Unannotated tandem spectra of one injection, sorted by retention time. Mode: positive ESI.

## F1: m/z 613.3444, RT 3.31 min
#Ion m/z	I
613.3421	100

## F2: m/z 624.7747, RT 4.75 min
#Ion m/z	I
622.0308	100
623.0333	17
540.0079	11
477.9917	5
558.0181	4
475.9954	3
393.9715	2

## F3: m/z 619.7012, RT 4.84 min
#Ion m/z	I
540.0072	100
477.9910	36
558.0184	34
475.9965	23
393.9710	18
455.9883	17
415.9738	13
413.9769	13
331.9540	10
541.0103	8
351.9621	8
289.9423	5
457.9843	5
269.9377	4
291.9403	4
133.0869	4
395.9711	3
478.9897	3
329.9587	3
333.9483	3
353.9576	3
274.9326	3

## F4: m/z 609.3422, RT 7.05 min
#Ion m/z	I
609.3431	100
607.3199	3

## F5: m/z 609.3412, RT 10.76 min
#Ion m/z	I
609.3414	100
80.9487	7

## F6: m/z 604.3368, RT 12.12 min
#Ion m/z	I
604.3349	100
581.3115	11
581.6539	7
581.9830	6
538.3017	6
166.0891	5
80.9490	4
284.8149	4
206.8947	3
602.3398	3
582.3268	3

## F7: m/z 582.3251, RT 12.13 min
#Ion m/z	I
582.3240	100
580.3228	14
516.2896	6
184.8907	6
144.0766	5
166.0880	5

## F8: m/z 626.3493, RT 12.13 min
#Ion m/z	I
626.3503	100
623.0340	84
624.0381	23
581.3158	12
216.9229	11
624.8429	8
601.3372	8
226.9500	7
158.9648	7
541.0076	6
144.0811	5
622.0264	5
478.9898	5
581.6547	5
624.3398	5
571.9885	4
624.6772	4
90.9762	4
560.3087	4
602.0067	4
210.1207	3
542.0167	3

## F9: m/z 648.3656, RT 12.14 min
#Ion m/z	I
648.3643	100
645.3608	30
645.6979	30
625.3487	17
625.6757	15
646.0266	14
601.3298	14
626.0125	11
646.8527	9
645.0248	7
557.3199	7
582.3331	7
133.0885	6
630.6894	6
226.9507	6
602.0070	6
626.3517	5
144.0792	5
557.6398	5
90.9800	5
601.6707	5
317.9047	5

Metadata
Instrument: impact
Sample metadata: run type: blank
MassIVE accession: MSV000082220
